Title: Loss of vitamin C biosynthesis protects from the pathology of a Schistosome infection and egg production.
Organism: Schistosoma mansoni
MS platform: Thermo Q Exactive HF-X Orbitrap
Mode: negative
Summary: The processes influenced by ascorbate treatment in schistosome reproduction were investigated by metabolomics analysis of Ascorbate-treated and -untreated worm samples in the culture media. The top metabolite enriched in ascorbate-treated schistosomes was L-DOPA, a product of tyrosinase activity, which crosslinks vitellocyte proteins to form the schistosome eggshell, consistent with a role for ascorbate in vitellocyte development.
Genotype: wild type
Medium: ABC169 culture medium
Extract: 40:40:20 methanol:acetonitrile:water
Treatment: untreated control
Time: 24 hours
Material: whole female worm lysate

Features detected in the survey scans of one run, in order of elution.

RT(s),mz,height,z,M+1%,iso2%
455,136.863,3.8e5,-,-,-
455,720.061,2.5e5,-,-,-
455,257.925,2.3e5,-,-,-
455,110.025,2.2e5,-,-,-
455,262.976,2.1e5,-,-,-
456,172.830,1.5e6,-,-,-
456,132.954,1.4e6,-,-,-
456,145.095,1.3e6,-,-,-
456,145.065,1.1e6,-,-,-
456,165.060,1.1e6,-,-,-
456,210.932,8.9e5,-,-,-
456,174.829,4.7e5,-,-,-
456,246.057,4.6e5,-,-,-
456,188.068,4.2e5,-,-,-
456,167.837,3.8e5,-,-,-
456,165.006,3.7e5,-,-,-
456,379.083,2.7e5,-,-,-
456,80.917,2.6e5,-,-,-
456,245.089,2.6e5,-,-,-
456,209.934,2.5e5,-,-,-
456,166.039,2.2e5,-,-,-
456,337.125,2.2e5,-,-,-
456,89.009,2.0e5,-,-,-
456,252.942,1.7e5,-,-,-
456,140.035,1.7e5,-,-,-
456,139.007,1.4e5,-,-,-
456,78.919,1.4e5,-,-,-
456,102.064,1.1e5,-,-,-
458,208.935,2.3e6,-,-,-
458,164.980,2.1e6,1,9,-
458,98.967,1.7e6,-,-,-
458,377.086,8.2e5,-,-,-
458,698.079,6.4e5,-,-,-
458,110.899,6.3e5,-,-,-
458,94.991,5.3e5,-,-,-
458,331.072,3.4e5,-,-,-
458,136.892,2.6e5,-,-,-
458,276.932,2.5e5,-,-,-
458,269.249,2.5e5,-,-,-
458,255.157,2.2e5,-,-,-
458,309.171,2.1e5,-,-,-
458,198.954,2.0e5,-,-,-
458,128.008,1.9e5,-,-,-
458,278.929,1.1e5,-,-,-
459,203.020,2.1e6,1,9,36
459,132.868,1.3e6,-,-,-
459,288.120,1.0e6,1,16,-
459,134.895,9.4e5,-,-,-
459,291.131,8.1e5,-,-,-
459,308.099,6.3e5,-,-,-
459,125.035,6.0e5,-,-,-
459,93.035,5.8e5,-,-,-
459,218.994,4.7e5,-,-,-
459,227.104,2.9e5,-,-,-
459,84.045,2.5e5,-,-,-
459,232.925,2.3e5,-,-,-
459,132.946,2.1e5,-,-,-
459,201.124,2.0e5,-,-,-
459,109.041,2.0e5,-,-,-
459,162.839,1.8e5,-,-,-
459,736.034,1.6e5,-,-,-
459,259.921,1.5e5,-,-,-
459,77.877,1.2e5,-,-,-
460,134.865,8.0e5,-,-,-
460,101.072,7.4e5,-,-,-
460,77.040,4.3e5,-,-,-
460,107.025,3.4e5,-,-,-
460,319.027,2.6e5,-,-,-
460,220.992,2.6e5,-,-,-
460,111.009,2.2e5,-,-,-
460,96.971,1.9e5,-,-,-
460,578.027,1.7e5,-,-,-
460,157.006,1.6e5,-,-,-
460,312.909,1.6e5,-,-,-
460,248.973,1.4e5,-,-,-
460,204.003,1.4e5,-,-,-
461,145.094,2.4e6,1,5,-
461,130.062,6.8e5,-,-,-
461,145.067,5.4e5,-,-,-
461,202.006,4.9e5,-,-,-
461,166.068,3.9e5,-,-,-
461,96.987,1.9e5,-,-,-
461,300.493,1.7e5,-,-,-
461,213.150,1.5e5,-,-,-
461,253.217,1.4e5,-,-,-
461,77.888,1.3e5,-,-,-
462,164.981,1.4e6,-,-,-
462,165.022,9.4e5,-,-,-
462,223.988,8.4e5,-,-,-
462,112.985,4.8e5,-,-,-
462,256.130,4.0e5,-,-,-
462,227.065,4.0e5,-,-,-
462,239.962,2.5e5,-,-,-
462,82.030,2.0e5,-,-,-
462,280.926,1.5e5,-,-,-
462,155.037,1.3e5,-,-,-
463,165.015,1.4e6,-,-,-
463,145.030,1.4e6,-,-,-
463,167.026,7.1e5,-,-,-
463,156.001,5.7e5,-,-,-
